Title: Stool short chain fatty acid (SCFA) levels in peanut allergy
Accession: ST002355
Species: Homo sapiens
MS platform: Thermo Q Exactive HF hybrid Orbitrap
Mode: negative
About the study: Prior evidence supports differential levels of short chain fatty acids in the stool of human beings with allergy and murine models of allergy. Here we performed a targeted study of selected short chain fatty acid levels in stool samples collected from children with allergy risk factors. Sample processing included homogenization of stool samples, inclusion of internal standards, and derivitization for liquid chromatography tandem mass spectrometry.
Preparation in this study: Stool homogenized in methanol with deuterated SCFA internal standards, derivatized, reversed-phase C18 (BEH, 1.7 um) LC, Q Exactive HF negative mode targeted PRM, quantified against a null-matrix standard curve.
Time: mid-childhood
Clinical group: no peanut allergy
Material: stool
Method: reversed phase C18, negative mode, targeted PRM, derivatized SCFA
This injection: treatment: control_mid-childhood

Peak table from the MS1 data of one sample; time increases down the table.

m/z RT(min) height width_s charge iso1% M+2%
285.9272 4.58 6.3e3 3 - - -
190.9491 4.58 5.9e3 2 - - -
322.1524 4.59 1.2e4 3 - - -
292.0692 4.59 1.0e4 4 - - -
294.9151 4.59 7.0e3 2 - - -
186.8875 4.59 8.5e3 14 - - -
204.9366 4.59 7.5e3 5 - - -
230.8999 4.59 6.8e3 8 - - -
154.9229 4.59 6.1e3 4 - - -
347.9425 4.59 6.0e3 6 - - -
242.8874 4.59 5.9e3 2 - - -
289.8905 4.59 5.5e3 2 - - -
201.8947 4.59 5.3e3 2 - - -
174.9140 4.60 2.5e4 5 - - -
174.9979 4.60 1.4e4 2 - - -
353.8563 4.60 6.8e3 8 - - -
393.8500 4.60 6.2e3 6 - - -
190.9041 4.60 5.8e3 5 - - -
226.8976 4.60 5.0e3 1 - - -
352.1632 4.60 7.4e3 2 - - -
320.8714 4.60 6.0e3 2 - - -
211.9079 4.60 5.0e3 2 - - -
470.2528 4.60 2.0e4 3 - - -
227.1288 4.60 9.3e3 3 - - -
267.9091 4.60 7.7e3 7 - - -
281.8551 4.60 7.5e3 8 - - -
242.8754 4.60 6.9e3 5 - - -
287.9190 4.60 5.8e3 6 - - -
343.8940 4.61 9.2e3 12 - - -
417.9256 4.61 1.4e4 59 - - -
383.8519 4.61 7.5e3 18 - - -
199.8991 4.62 2.1e4 4 - - -
198.8849 4.62 8.7e3 9 - - -
244.8882 4.62 8.0e3 14 - - -
222.8858 4.62 7.5e3 11 - - -
320.8914 4.62 6.5e3 3 - - -
329.9076 4.62 5.5e3 2 - - -
209.9290 4.62 5.0e3 4 - - -
294.8854 4.63 1.2e4 66 - - -
265.1218 4.63 1.2e4 3 - - -
166.0138 4.63 9.8e3 2 - - -
261.9145 4.63 6.4e3 2 - - -
433.8373 4.63 6.0e3 5 - - -
422.9455 4.63 5.5e3 7 - - -
266.8730 4.63 6.6e3 6 - - -
344.9795 4.63 6.5e3 9 - - -
488.8478 4.63 6.4e3 5 - - -
301.8783 4.63 6.1e3 9 - - -
297.9197 4.63 5.6e3 5 - - -
292.8707 4.63 5.0e3 4 - - -
344.8224 4.63 5.0e3 2 - - -
276.9223 4.64 8.7e3 9 - - -
184.9181 4.64 8.3e3 49 - - -
174.9964 4.64 2.5e4 4 - - -
182.9211 4.64 1.9e4 8 - - -
395.9618 4.64 7.9e3 24 - - -
314.8743 4.64 6.3e3 7 - - -
240.9248 4.64 5.9e3 5 - - -
333.8780 4.64 4.9e3 2 - - -
169.0863 4.64 6.3e3 4 - - -
428.1502 4.65 8.6e3 2 - - -
191.1073 4.65 6.2e3 2 - - -
264.9288 4.65 5.9e3 10 - - -
249.0305 4.65 5.3e3 3 - - -
379.8398 4.65 7.8e3 1 - - -
283.9545 4.65 6.4e3 4 - - -
410.0823 4.66 1.4e4 4 - - -
353.8571 4.66 8.4e3 5 - - -
243.0112 4.66 7.3e3 6 - - -
323.9096 4.66 6.0e3 2 - - -
356.9413 4.66 7.2e3 9 - - -
249.9050 4.66 6.8e3 14 - - -
270.9488 4.66 6.5e3 8 - - -
157.8622 4.66 6.4e3 6 - - -
419.8889 4.66 6.4e3 3 - - -
296.8906 4.66 6.3e3 5 - - -
214.9702 4.66 6.0e3 3 - - -
195.9066 4.66 5.9e3 8 - - -
329.9075 4.66 5.8e3 2 - - -
447.9101 4.67 6.1e3 2 - - -
210.9294 4.67 5.0e3 2 - - -
226.9001 4.67 8.3e3 7 - - -
167.8360 4.67 5.9e3 3 - - -
290.8737 4.67 5.5e3 3 - - -
230.8870 4.68 7.4e3 12 - - -
391.8886 4.68 5.1e3 2 - - -
250.8843 4.68 7.0e3 5 - - -
154.9457 4.68 6.5e3 5 - - -
177.9403 4.68 5.4e3 2 - - -
425.1322 4.68 1.5e4 4 - - -
423.8436 4.68 8.2e3 17 - - -
252.8834 4.68 7.4e3 1 - - -
180.8129 4.68 6.5e3 6 - - -
308.9073 4.68 5.3e3 3 - - -
231.8712 4.68 5.3e3 4 - - -
199.8994 4.69 2.0e4 8 - - -
271.9022 4.69 8.3e3 30 - - -
363.8891 4.69 8.2e3 17 - - -
254.0784 4.69 7.4e3 4 - - -
230.8999 4.69 6.9e3 5 - - -
213.8874 4.69 6.4e3 5 - - -
379.8399 4.69 6.3e3 4 - - -
481.8772 4.69 6.2e3 3 - - -
173.1178 4.69 5.7e3 6 - - -
322.0797 4.69 5.6e3 3 - - -
248.8909 4.69 5.0e3 2 - - -
235.8619 4.69 1.9e4 5 - - -
207.8778 4.69 1.0e4 5 - - -
228.9941 4.69 6.3e3 10 - - -
324.9429 4.69 6.0e3 8 - - -
174.9145 4.70 2.5e4 5 - - -
182.9212 4.70 2.0e4 3 - - -
180.9293 4.70 1.3e4 7 - - -
239.0149 4.70 1.1e4 38 - - -
323.9386 4.70 9.0e3 28 - - -
183.9126 4.70 7.6e3 11 - - -
393.8501 4.70 7.5e3 3 - - -
281.8551 4.70 7.3e3 17 - - -
362.9416 4.70 6.9e3 1 - - -
211.9079 4.70 6.0e3 2 - - -
276.9801 4.70 4.9e3 2 - - -
254.0976 4.70 1.8e4 4 - - -
187.9340 4.70 7.8e3 7 - - -
365.9026 4.70 7.4e3 23 - - -
268.8687 4.70 5.3e3 2 - - -
356.9246 4.70 5.1e3 2 - - -
186.8875 4.71 7.4e3 2 - - -
244.9604 4.71 6.4e3 2 - - -
227.9667 4.71 5.7e3 3 - - -
357.8579 4.72 5.9e3 8 - - -
232.7639 4.72 5.7e3 7 - - -
278.0398 4.72 1.6e4 4 - - -
285.9272 4.72 6.7e3 14 - - -
306.8592 4.72 5.7e3 5 - - -
273.0481 4.72 1.4e4 4 - - -
251.0787 4.72 1.2e4 6 - - -
185.0062 4.72 7.4e3 38 - - -
283.9545 4.72 5.8e3 11 - - -
216.9370 4.72 5.1e3 4 - - -
166.0138 4.73 1.1e4 10 - - -
171.9404 4.73 7.6e3 10 - - -
151.0393 4.73 5.7e3 3 - - -
174.9963 4.74 2.5e4 2 - - -
235.9909 4.74 1.9e4 7 - - -
207.9842 4.74 8.6e3 34 - - -
243.0112 4.74 7.3e3 7 - - -
423.8436 4.74 7.3e3 2 - - -
231.9555 4.74 6.0e3 3 - - -
249.0304 4.74 5.3e3 4 - - -
427.1476 4.74 1.0e4 3 - - -
483.8549 4.74 7.5e3 3 - - -
347.9426 4.74 5.3e3 7 - - -
246.0288 4.75 8.1e3 4 - - -
336.8911 4.75 6.7e3 4 - - -
434.8739 4.75 6.1e3 3 - - -
265.9280 4.75 5.6e3 2 - - -
186.8875 4.75 5.3e3 2 - - -
234.7616 4.75 4.9e3 2 - - -
188.9487 4.75 4.9e3 3 - - -
387.8765 4.76 5.2e3 6 - - -
182.9211 4.76 1.9e4 5 - - -
180.8121 4.76 8.5e3 11 - - -
365.8495 4.77 6.0e3 5 - - -
297.9755 4.77 5.9e3 2 - - -
174.9967 4.78 2.4e4 2 - - -
240.9247 4.78 8.6e3 17 - - -
343.8940 4.78 8.5e3 25 - - -
158.0144 4.78 8.3e3 55 - - -
178.9936 4.78 7.1e3 14 - - -
244.9603 4.78 6.5e3 7 - - -
227.9667 4.78 6.2e3 7 - - -
185.9156 4.78 5.2e3 4 - - -
380.9233 4.78 5.2e3 2 - - -
288.9369 4.78 1.0e4 92 - - -
332.9325 4.78 8.7e3 22 - - -
226.9004 4.78 7.8e3 20 - - -
169.0863 4.78 5.8e3 3 - - -
179.9806 4.78 4.9e3 2 - - -
333.8779 4.78 4.9e3 6 - - -
222.8858 4.79 7.5e3 19 - - -
320.8913 4.79 7.2e3 21 - - -
240.9030 4.79 6.0e3 8 - - -
224.8828 4.79 5.6e3 5 - - -
184.8952 4.79 5.4e3 1 - - -
231.8712 4.79 5.3e3 3 - - -
155.0706 4.79 5.8e3 2 - - -
391.8886 4.79 5.0e3 8 - - -
390.8923 4.79 4.9e3 3 - - -
331.1324 4.79 1.1e4 3 - - -
180.8125 4.79 9.2e3 3 - - -
276.9225 4.79 8.4e3 13 - - -
177.9403 4.79 5.8e3 3 - - -
356.9246 4.79 5.5e3 4 - - -
353.8582 4.80 9.2e3 2 - - -
207.0509 4.80 6.8e3 12 - - -
182.9209 4.81 1.3e4 1 - - -
295.9057 4.81 7.4e3 16 - - -
197.0428 4.81 6.3e3 6 - - -
376.9042 4.81 6.2e3 2 - - -
224.0676 4.81 2.6e4 4 - - -
235.8619 4.81 1.8e4 8 - - -
259.9196 4.81 6.9e3 4 - - -
319.8895 4.81 6.1e3 4 - - -
356.9413 4.81 6.1e3 5 - - -
481.8772 4.81 5.6e3 13 - - -
222.9194 4.82 7.2e3 7 - - -
228.9941 4.82 7.0e3 8 - - -
320.8646 4.82 6.2e3 8 - - -
384.8629 4.82 5.5e3 2 - - -
196.9434 4.82 4.8e3 3 - - -
207.8778 4.82 9.7e3 12 - - -
213.8730 4.82 7.4e3 4 - - -
168.9196 4.82 7.2e3 25 - - -
154.9457 4.82 5.9e3 8 - - -
292.8706 4.82 5.6e3 3 - - -
274.9606 4.82 5.3e3 8 - - -
174.9145 4.83 2.5e4 8 - - -
182.9211 4.83 2.1e4 3 - - -
312.0842 4.83 1.1e4 3 - - -
460.8576 4.83 8.3e3 12 - - -
408.0821 4.83 7.8e3 3 - - -
230.8999 4.83 7.2e3 5 - - -
309.0845 4.83 7.1e3 3 - - -
414.8905 4.83 6.1e3 7 - - -
306.8592 4.83 5.5e3 2 - - -
248.9096 4.83 5.4e3 2 - - -
379.8400 4.83 5.2e3 4 - - -
294.9152 4.83 6.5e3 27 - - -
192.8900 4.83 9.5e3 41 - - -
308.9074 4.83 5.9e3 19 - - -
255.8224 4.83 5.7e3 2 - - -
447.9100 4.84 6.5e3 2 - - -
254.9266 4.84 6.2e3 10 - - -
433.8373 4.84 5.8e3 8 - - -
486.2619 4.84 8.1e3 2 - - -
363.8890 4.84 7.9e3 4 - - -
339.9124 4.84 6.4e3 2 - - -
174.9334 4.84 6.1e3 5 - - -
250.8842 4.84 5.8e3 2 - - -
215.9263 4.85 7.9e3 13 - - -
187.0971 4.85 6.7e3 3 - - -
213.8874 4.85 6.7e3 7 - - -
168.9232 4.85 6.1e3 4 - - -
232.7640 4.85 5.5e3 5 - - -
180.9294 4.85 1.3e4 11 - - -
353.8567 4.85 7.7e3 8 - - -
186.8876 4.85 7.5e3 4 - - -
209.9291 4.85 4.9e3 2 - - -
199.8993 4.86 1.9e4 8 - - -
430.8619 4.86 9.2e3 49 - - -
300.9323 4.86 6.9e3 15 - - -
197.0428 4.86 6.3e3 6 - - -
383.8520 4.86 6.1e3 7 - - -
288.9149 4.86 5.9e3 4 - - -
236.1040 4.86 5.8e3 15 - - -
184.8950 4.86 5.3e3 5 - - -
303.9379 4.86 5.2e3 2 - - -
192.9706 4.86 8.4e3 41 - - -
173.1178 4.86 7.5e3 4 - - -
434.8746 4.86 5.2e3 2 - - -
257.8194 4.86 5.8e3 1 - - -
166.0136 4.87 8.4e3 3 - - -
308.9124 4.87 5.8e3 2 - - -
276.9801 4.87 5.3e3 11 - - -
182.9211 4.87 1.8e4 6 - - -
163.0393 4.87 6.0e3 7 - - -
323.9096 4.87 5.4e3 2 - - -
242.8759 4.88 7.3e3 20 - - -
259.9193 4.88 6.8e3 6 - - -
296.8906 4.88 6.7e3 20 - - -
254.9266 4.88 6.4e3 6 - - -
248.8908 4.88 5.7e3 7 - - -
327.8600 4.88 5.5e3 2 - - -
415.1882 4.89 3.1e4 2 1 25 -
326.8548 4.89 5.6e3 1 - - -
385.8683 4.89 5.3e3 3 - - -
248.9096 4.89 5.3e3 4 - - -
314.9244 4.89 1.2e4 30 - - -
354.8961 4.89 9.8e3 8 - - -
333.8961 4.89 7.1e3 8 - - -
231.9555 4.89 5.3e3 8 - - -
199.8992 4.90 1.3e4 4 - - -
198.9222 4.90 6.5e3 7 - - -
376.9043 4.90 6.3e3 7 - - -
276.9223 4.90 9.6e3 9 - - -
256.9373 4.90 6.8e3 8 - - -
270.9488 4.90 6.4e3 5 - - -
168.9055 4.90 5.1e3 2 - - -
264.9287 4.91 5.1e3 5 - - -
400.1116 4.91 1.5e4 4 - - -
436.0330 4.91 7.8e3 3 - - -
395.0744 4.91 5.7e3 2 - - -
155.8733 4.91 5.5e3 3 - - -
237.8975 4.91 5.1e3 4 - - -
199.8993 4.92 1.7e4 4 - - -
373.0924 4.92 1.5e4 3 - - -
473.0909 4.92 1.1e4 3 - - -
338.1132 4.92 9.5e3 3 - - -
378.1425 4.92 9.0e3 2 - - -
467.0739 4.92 8.3e3 3 - - -
254.9417 4.92 7.3e3 26 - - -
213.8874 4.92 6.2e3 3 - - -
165.9299 4.92 6.0e3 16 - - -
317.8924 4.92 5.7e3 9 - - -
240.9030 4.92 5.4e3 5 - - -
464.8697 4.92 5.1e3 2 - - -
324.9084 4.92 4.9e3 3 - - -
423.8436 4.92 5.7e3 6 - - -
163.8967 4.93 5.4e3 4 - - -
393.8500 4.93 5.3e3 2 - - -
390.8925 4.94 6.5e3 6 - - -
341.8664 4.94 5.6e3 8 - - -
387.8764 4.94 5.5e3 3 - - -
324.9429 4.94 5.2e3 4 - - -
391.8886 4.94 5.1e3 2 - - -
323.9386 4.94 6.9e3 40 - - -
189.0528 4.94 6.5e3 10 - - -
184.8952 4.94 5.3e3 3 - - -
181.0158 4.95 1.3e4 21 - - -
383.8519 4.95 6.8e3 4 - - -
292.8706 4.95 6.0e3 14 - - -
173.1177 4.95 5.4e3 5 - - -
347.9426 4.95 5.3e3 2 - - -
363.8892 4.96 6.1e3 9 - - -
353.8568 4.96 5.2e3 2 - - -
365.8495 4.96 5.2e3 5 - - -
184.9498 4.96 4.8e3 5 - - -
174.9133 4.97 2.3e4 6 - - -
475.8603 4.97 5.2e3 7 - - -
186.1130 4.97 5.2e3 1 - - -
334.1162 4.97 1.2e4 4 - - -
198.8849 4.97 5.3e3 6 - - -
278.9713 4.97 6.4e3 16 - - -
323.9095 4.97 5.8e3 3 - - -
232.7639 4.97 5.5e3 4 - - -
249.9050 4.98 7.8e3 18 - - -
183.9126 4.98 6.6e3 23 - - -
447.9100 4.98 6.1e3 16 - - -
290.8738 4.98 5.8e3 3 - - -
199.8991 4.98 1.8e4 4 - - -
182.9211 4.98 1.5e4 3 - - -
154.9457 4.98 5.6e3 4 - - -
267.9091 4.98 5.6e3 3 - - -
334.8809 4.98 5.6e3 5 - - -
173.1177 4.98 5.5e3 3 - - -
300.9857 4.98 5.2e3 5 - - -
306.8592 4.98 5.1e3 2 - - -
240.9029 4.99 5.4e3 4 - - -
441.8934 4.99 5.1e3 7 - - -
489.8302 4.99 8.4e3 22 - - -
166.0135 4.99 7.9e3 2 - - -
243.0110 4.99 7.3e3 21 - - -
280.9384 4.99 5.5e3 3 - - -
249.0306 4.99 5.4e3 21 - - -
187.0971 4.99 5.3e3 5 - - -
210.9300 4.99 5.0e3 2 - - -
174.9964 5.00 2.6e4 13 - - -
235.9903 5.00 1.7e4 25 - - -
168.9232 5.00 6.6e3 47 - - -
171.9404 5.00 6.6e3 46 - - -
222.9194 5.00 6.0e3 6 - - -
155.8733 5.00 5.8e3 10 - - -
333.8962 5.00 5.6e3 4 - - -
189.0528 5.00 5.6e3 3 - - -
387.8767 5.00 5.5e3 3 - - -
154.9228 5.00 5.4e3 4 - - -
325.0947 5.00 1.0e4 3 - - -
308.9123 5.00 5.3e3 4 - - -
322.1161 5.01 1.0e4 3 - - -
255.8223 5.01 6.6e3 2 - - -
216.9370 5.01 5.3e3 3 - - -
265.9280 5.01 5.1e3 3 - - -
250.9158 5.01 4.9e3 2 - - -
166.0137 5.01 8.4e3 3 - - -
460.8575 5.01 6.5e3 10 - - -
357.0823 5.02 8.8e3 4 - - -
353.8576 5.02 6.0e3 2 - - -
267.9090 5.02 5.1e3 2 - - -
163.0393 5.02 5.0e3 5 - - -
207.0509 5.03 6.4e3 13 - - -
423.8435 5.03 5.9e3 6 - - -
186.9334 5.03 5.6e3 5 - - -
283.9544 5.03 6.8e3 10 - - -
350.0765 5.04 2.3e4 6 - - -
377.0956 5.04 1.4e4 5 - - -
230.8999 5.04 6.9e3 19 - - -
226.9006 5.04 6.7e3 4 - - -
324.9429 5.04 5.7e3 3 - - -
277.9067 5.04 5.2e3 3 - - -
327.0773 5.04 2.2e4 6 - - -
496.0805 5.04 8.1e3 6 - - -
352.0736 5.04 7.8e3 5 - - -
366.9311 5.04 7.5e3 24 - - -
197.0427 5.04 5.9e3 7 - - -
285.9272 5.04 5.5e3 3 - - -
240.9248 5.04 5.3e3 1 - - -
418.0644 5.04 5.1e3 3 - - -
314.0998 5.04 1.5e4 5 - - -
199.8992 5.04 1.5e4 2 - - -
259.0840 5.04 1.4e4 3 - - -
